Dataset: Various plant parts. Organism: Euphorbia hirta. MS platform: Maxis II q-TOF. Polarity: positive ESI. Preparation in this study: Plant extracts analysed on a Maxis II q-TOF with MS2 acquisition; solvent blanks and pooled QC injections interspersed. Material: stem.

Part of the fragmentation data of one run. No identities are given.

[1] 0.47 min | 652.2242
361.1259:100% 362.1283:16% 133.0856:10% 322.9379:9% 177.1121:6% 363.1277:6% 635.3880:5% 330.0575:4% 89.0593:4% 636.3866:2% 242.9818:2% 131.0702:2% 292.1017:2% 161.1193:1% 221.1391:1% 205.0272:1% 87.0455:1% 331.1231:1% 650.4247:1% 175.0994:1% 265.1645:1%

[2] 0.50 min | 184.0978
156.1369:100% 72.0831:32% 157.1415:32% 184.0959:20% 97.0348:12% 167.1042:10% 112.0726:7% 104.0579:7% 167.0603:7% 83.0848:6% 97.0639:6% 126.0575:6% 72.0630:6% 125.9861:5% 107.8432:5% 149.0976:5% 117.0727:4% 158.1191:4% 151.0727:4% 85.0789:4% 132.0872:4% 143.1053:4% 152.1129:4% 149.0491:4% 73.9484:3% 85.0606:3% 141.0155:3% 152.0688:3% 160.1981:3% 158.1841:2% 121.0638:2% 125.0596:2%

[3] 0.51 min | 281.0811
184.0964:100% 185.0993:12% 235.1379:6% 264.0557:2% 121.0627:2% 229.0680:1% 106.0734:1% 265.1379:1%

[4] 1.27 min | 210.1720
138.1290:100% 168.9433:19% 100.0997:18% 168.0752:17% 133.0831:14% 145.8750:13% 210.1725:13% 121.1055:13% 186.9621:13% 139.1375:12% 100.1175:12% 150.0241:12% 82.0787:11% 83.0740:11% 175.0925:11% 152.0127:10% 149.0566:10% 168.9189:10% 150.9361:9% 191.1401:9% 131.0590:9% 107.0192:9% 175.9748:8% 147.1165:8% 153.0905:8% 193.0744:8% 175.1635:8% 152.0690:8% 125.0909:7% 169.0792:7% 72.0901:4%

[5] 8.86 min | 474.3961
367.2977:100% 385.3070:42% 368.2987:27% 349.2890:24% 474.3899:16% 201.1620:13% 161.1338:12% 187.1489:11% 205.1580:10% 179.1427:10% 189.1594:8% 439.3570:7% 191.1791:7% 175.1463:7% 219.1719:6% 163.1500:6% 350.2874:6% 457.3618:5% 386.3099:5% 213.1654:5% 149.1287:5% 203.1756:4% 215.1783:4% 165.1249:4% 245.1897:4% 191.1426:4% 367.3535:4% 119.0835:4% 95.0838:4% 135.1172:3% 173.1371:3% 176.1534:3% 164.1523:3% 363.3052:3% 440.3542:3% 243.1775:3%

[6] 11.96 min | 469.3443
467.3841:100% 469.3405:43% 191.1058:19% 467.3079:11% 81.0714:6% 409.3152:6% 319.2633:6% 424.2899:6% 121.1011:6% 83.0884:5% 452.3629:5% 262.9264:5% 119.0903:5% 109.1063:5% 407.4087:5% 427.3620:4% 349.9612:4% 151.0850:4% 381.2946:4% 205.1999:4% 165.0017:4% 275.2356:4% 159.1006:4% 467.1467:4% 181.1036:4% 207.1008:4% 283.2344:4% 435.3370:4% 424.3207:4% 350.8692:4% 450.3462:3% 411.2859:3% 449.1995:3% 163.1454:3% 278.2151:3% 378.8028:3%

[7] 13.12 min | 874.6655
676.5854:100% 838.6407:67% 677.5861:47% 839.6432:33% 658.5789:20% 840.6482:8% 678.5865:8% 694.6003:6% 659.5845:6% 856.6542:4% 695.6100:4% 259.2032:3% 294.2430:3% 676.7049:2% 276.2346:2% 137.0619:2% 382.3764:2% 676.4324:2% 712.6138:2% 437.3074:2% 95.0462:2% 276.2612:1% 640.5714:1% 137.1327:1% 168.1449:1% 857.6523:1% 874.6569:1% 679.5932:1% 530.5170:1% 839.7316:1% 133.1035:1%

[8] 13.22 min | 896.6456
896.6406:100% 437.3022:6% 530.5347:2% 438.3104:1% 525.3839:1% 677.6049:1% 778.8384:1% 169.2210:1% 259.2003:1% 884.5402:1% 374.3083:1% 787.2938:1% 894.1262:1% 373.1861:1% 496.2438:1% 451.2615:1% 149.0223:1% 526.3848:1% 379.2435:1% 190.9199:1% 664.0406:1% 787.0150:1% 155.0667:1% 358.2051:1%

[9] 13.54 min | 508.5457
508.5439:100% 489.4091:3% 490.4106:1% 149.0488:1% 491.4240:1% 168.0248:1% 465.3740:1%

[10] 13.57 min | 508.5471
508.5443:100% 489.4113:3% 490.4138:3% 491.4312:3% 491.4185:2% 177.0590:1% 492.4262:1% 465.3663:1% 147.0412:1% 471.3985:1% 177.1086:1% 493.4379:1% 466.3853:1% 168.0325:1% 133.0840:1%

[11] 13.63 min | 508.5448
508.5458:100% 491.4283:28% 177.0544:22% 295.2978:11% 465.3704:9% 133.0857:8% 492.4338:7% 466.3708:5% 490.4149:4% 489.4160:4% 177.1134:4% 239.1475:4% 178.0588:3% 296.3006:2% 89.0589:2% 449.3331:2% 168.0445:2% 467.3641:2% 295.3432:1% 169.1975:1% 341.3419:1% 195.1212:1% 493.4272:1% 240.1500:1% 145.0298:1% 450.3448:1% 385.3674:1% 297.3157:1% 448.3765:1% 134.0895:1% 80.9472:1% 227.1954:1% 83.0196:1% 192.1762:1% 178.1145:1%

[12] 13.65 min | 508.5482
508.5459:100% 491.4308:26% 177.0548:23% 295.2978:9% 492.4309:7% 465.3726:6% 296.2975:5% 178.0576:5% 239.1477:5% 466.3728:4% 89.0590:3% 133.0845:3% 489.4106:3% 490.4154:3% 449.3359:2% 493.4339:2% 297.3057:2% 467.3509:1% 168.0381:1% 88.0760:1% 145.0277:1% 85.0994:1% 111.1166:1% 240.1487:1% 151.0118:1% 177.1127:1% 341.3435:1% 71.0859:1% 177.0866:1% 169.0362:1% 123.1183:1% 117.0899:1% 83.0207:1% 178.1157:1% 240.1258:1% 465.3224:1%

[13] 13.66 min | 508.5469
508.5448:100% 177.0544:23% 491.4291:15% 295.2982:11% 465.3687:6% 492.4341:5% 489.4189:5% 178.0586:4% 466.3725:4% 133.0858:4% 296.3027:3% 239.1490:3% 490.4146:2% 467.3735:2% 89.0592:2% 467.3843:2% 449.3345:1% 493.4268:1% 240.1545:1% 168.0452:1% 177.1118:1% 85.0992:1% 146.0372:1% 491.4986:1% 476.3928:1%

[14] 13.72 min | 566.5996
508.5411:100% 564.1776:31% 266.1365:23% 147.0457:17% 248.1254:14% 293.1359:11% 548.4431:10% 533.3882:8% 133.0870:6% 231.1600:6% 203.1886:6% 455.8636:6% 509.5304:5% 222.1461:5% 133.0622:5% 153.0681:5% 165.1675:5% 239.1219:5% 509.5752:5% 159.1205:5% 177.1155:5% 508.4653:5% 102.0901:5% 473.2593:5% 243.1845:5% 90.9717:5% 142.8295:5% 300.2503:5% 391.2924:5% 226.0355:4% 327.3451:4% 309.1961:4% 309.3220:4% 211.0934:4% 267.1437:4% 319.2315:4%

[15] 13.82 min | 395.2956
395.2922:100% 189.0924:59% 321.3106:34% 191.1062:20% 231.1350:18% 217.1212:16% 201.1653:14% 190.0989:12% 205.1196:11% 229.1219:10% 177.0932:10% 243.1381:9% 338.3357:9% 367.3036:9% 313.2105:9% 339.2350:7% 95.0859:7% 177.1288:7% 203.1052:6% 259.1758:6% 137.1343:6% 135.1141:6% 271.1698:6% 175.0752:5% 137.0584:5% 203.1790:5% 107.0843:5% 163.0768:5% 379.3042:5% 109.0987:5% 192.1124:5% 151.1468:5% 361.2433:4% 311.1914:4% 177.1562:4% 161.0598:4%

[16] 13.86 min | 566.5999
266.1382:100% 248.1287:60% 378.2600:28% 508.5466:16% 267.1416:11% 202.1211:9% 379.2634:6% 249.1302:6% 509.5478:5% 305.1896:4% 220.1370:3% 221.1128:2% 282.2813:2% 396.2738:2% 323.1976:2% 147.1172:1% 490.3844:1% 203.1108:1% 306.1942:1% 264.1242:1% 177.1126:1% 547.4280:1% 564.1757:1% 88.0734:1% 230.1182:1% 490.4141:1%

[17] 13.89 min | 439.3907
205.1219:100% 165.0903:37% 321.3157:28% 206.1238:9% 381.2896:6% 423.3191:5% 107.0848:4% 322.3123:4% 137.1346:4% 423.3455:4% 203.1810:3% 239.1443:3% 175.1459:3% 189.1607:3% 177.1668:3% 203.1046:3% 207.1284:3% 421.3139:3% 166.0900:2% 424.3242:2% 381.3408:2% 378.3477:2% 109.1031:2% 227.1981:2% 355.2619:2% 437.4404:2% 151.1433:2% 95.0814:2% 423.4382:2% 245.2235:2% 161.1387:2% 196.8601:1% 327.2265:1% 437.1720:1% 231.1329:1% 272.9842:1%

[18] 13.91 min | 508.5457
508.5447:100% 177.0538:10% 489.4096:3% 490.4163:3% 178.0621:1% 179.0627:1% 147.0378:1% 295.3018:1% 283.1654:1% 237.1405:1% 459.9062:1%

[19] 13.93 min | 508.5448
508.5452:100% 177.0551:28% 178.0565:6% 295.2987:5% 489.4119:3% 490.4141:3% 296.2970:2% 506.3624:1% 491.4178:1% 179.0558:1% 146.0284:1% 491.4543:1%

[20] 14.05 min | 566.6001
508.5450:100% 509.5417:19% 211.0473:17% 266.1385:10% 564.3969:8% 152.0125:6% 547.4448:5% 464.3278:4% 203.8352:4% 126.0307:4% 80.9488:4% 525.4003:4% 165.1574:4% 74.0099:3% 88.0883:3% 111.1150:3% 504.4481:3% 299.2935:3% 191.0739:3% 123.0845:3% 506.1909:3% 237.0822:3% 240.1468:3% 321.3164:3% 463.3260:3% 468.2556:3% 163.1656:3% 151.9855:3% 548.4604:3% 159.0428:3% 243.2032:3% 549.4225:3% 100.0398:3% 167.1818:3% 508.3400:3% 530.0630:3%

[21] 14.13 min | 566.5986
508.5436:100% 509.5543:19% 508.6044:11% 299.2944:7% 304.2058:5% 550.4443:4% 310.1567:4% 152.0069:4% 95.0532:3% 281.3037:3% 421.4384:3% 564.3759:3% 522.3609:3% 426.9205:3% 129.0796:3% 195.1179:3% 293.1419:3% 177.1605:3% 299.3245:3% 379.3056:3% 287.3136:2% 82.9417:2% 178.9351:2% 256.2516:2% 508.3802:2% 358.3445:2% 87.9857:2% 199.1483:2% 261.2174:2% 297.0965:2% 346.9922:2% 506.5532:2% 223.0330:2% 504.3052:2% 309.3395:2% 364.0607:2%

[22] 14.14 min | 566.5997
508.5439:100% 509.5476:16% 193.1440:5% 509.5947:5% 299.3052:5% 564.3304:5% 313.9716:4% 357.3366:4% 506.5325:4% 238.8667:4% 309.3255:4% 117.0941:4% 102.0901:3% 281.0937:3% 233.1713:3% 397.3755:3% 175.0948:3% 263.1325:3% 429.3205:3% 550.4855:3% 280.1114:3% 285.1813:3% 198.8622:3% 211.0991:3% 301.1362:3% 351.9198:3% 263.1938:3% 367.2652:3% 98.0594:2% 275.2023:2% 277.1713:2% 321.1987:2% 502.8642:2% 135.1132:2% 336.9128:2% 88.0771:2%

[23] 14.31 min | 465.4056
463.3178:100% 347.3283:33% 405.3727:5% 431.3882:4% 173.1301:4% 421.3522:3% 217.1159:3% 161.1313:3% 407.3376:3% 462.5512:3% 447.3833:2% 329.2357:2% 269.2426:2% 447.9145:2% 126.0640:2% 163.1451:2% 226.2446:2% 337.6535:2% 201.0461:2% 109.1019:2% 134.1006:2% 141.1239:2% 313.0915:2% 145.1001:2% 217.2049:2% 224.0194:2% 269.1839:2% 283.1669:2% 402.2483:2% 77.0049:2% 121.1008:2% 407.8093:2% 296.8050:2% 82.9452:2% 141.0696:2% 348.3195:2%

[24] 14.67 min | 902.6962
704.6187:100% 866.6714:63% 705.6227:49% 867.6749:34% 686.6093:16% 706.6226:10% 868.6768:9% 722.6274:8% 687.6135:7% 884.6808:4% 740.6406:4% 259.2061:3% 723.6310:3% 277.2159:3% 294.2421:3% 276.2332:3% 902.7023:2% 885.6851:2% 137.0612:2% 688.6124:1% 869.6840:1% 410.4005:1% 741.6434:1% 452.4106:1% 707.6205:1% 167.1433:1%

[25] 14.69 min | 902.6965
704.6191:100% 866.6712:61% 705.6210:50% 867.6747:33% 686.6060:17% 706.6271:10% 868.6779:9% 722.6271:8% 687.6140:6% 723.6321:4% 740.6348:4% 277.2183:3% 259.2044:3% 276.2328:3% 884.6822:3% 294.2431:2% 902.6903:2% 885.6670:2% 688.6154:2% 410.4025:1% 741.6469:1% 668.5948:1% 137.0575:1%

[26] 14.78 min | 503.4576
147.0430:100% 489.4155:77% 311.2346:49% 88.0745:27% 119.0891:19% 165.0511:19% 323.3287:19% 441.2938:13% 442.2993:13% 272.2469:13% 148.0458:11% 325.3391:11% 163.1586:10% 163.1445:9% 425.3756:9% 109.0989:8% 271.2426:7% 135.1154:7% 271.1503:7% 415.2110:6% 177.1633:6% 188.1491:6% 275.2549:5% 309.2553:5% 153.1762:5% 501.3305:5% 121.1008:5% 131.0837:5% 418.0210:5% 166.0602:4% 76.0658:4% 486.4119:4% 200.1536:4% 269.2263:4% 441.3461:4% 111.0729:4%

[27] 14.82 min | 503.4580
323.3286:100% 147.0435:82% 324.3303:20% 489.4118:16% 311.2299:13% 148.0477:7% 272.2435:6% 88.0743:5% 168.0343:5% 189.1585:3% 217.1239:3% 312.2322:3% 177.0518:3% 167.0329:3% 185.0449:3% 241.1083:3% 484.3702:2% 424.3534:2% 271.2442:2% 243.1138:2% 242.1101:2% 487.3766:2% 147.1188:2% 349.3444:2% 137.1301:2% 119.0823:2% 148.1214:2% 368.3655:2% 177.1610:2% 325.3411:2% 131.0868:2% 342.3121:2% 415.2078:2% 175.1496:2% 81.0677:2% 461.3782:1%

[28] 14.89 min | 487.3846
427.3563:100% 323.3303:73% 147.0441:70% 428.3601:33% 324.3352:23% 177.1276:16% 149.1311:11% 325.3462:9% 165.0530:7% 148.0477:6% 191.1745:6% 487.3858:6% 467.3582:5% 177.1662:5% 429.3647:5% 291.2686:4% 163.1474:4% 409.3811:4% 205.1960:3% 121.1012:3% 161.1328:3% 449.3327:3% 95.0868:3% 85.0649:3% 107.0532:3% 427.4162:2% 292.2671:2% 291.3147:2% 428.0511:2% 107.0827:2% 323.3720:2% 151.1620:2% 324.3725:2% 123.1148:2% 469.4031:2% 411.3579:2%

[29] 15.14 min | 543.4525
177.0546:100% 541.3847:66% 195.0623:26% 147.0462:15% 165.0526:11% 111.1150:6% 178.0578:5% 196.0676:5% 541.4803:5% 88.0767:5% 137.1313:5% 447.4256:5% 148.0453:4% 145.0272:4% 351.3635:4% 95.0883:3% 507.4308:3% 469.3929:3% 123.1187:3% 208.7745:3% 91.0589:3% 166.0935:2% 297.2812:2% 180.1789:2% 203.0977:2% 326.1123:2% 486.3210:2% 177.0228:2% 398.2910:2% 281.1501:2% 193.9255:2% 71.0892:2% 157.0458:2% 292.3049:2% 335.2470:2% 71.0523:2%

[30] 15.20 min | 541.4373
539.3680:100% 177.0551:73% 195.0633:32% 88.0752:8% 541.4352:6% 137.1321:4% 145.0222:4% 351.3607:4% 425.3952:4% 539.5997:3% 539.4697:3% 109.1019:2% 117.9237:2% 433.9933:2% 108.1054:2% 111.1127:2% 97.1010:2% 177.1074:2% 255.2372:2% 109.1247:2% 273.2532:2% 361.8902:2% 128.9530:2% 215.1765:2% 261.2557:2% 104.0436:2% 153.1664:2% 269.3013:2% 282.3146:2% 134.0223:2% 177.0889:2% 538.5955:2% 538.9785:2% 210.1181:2% 420.3857:2% 112.1272:2%
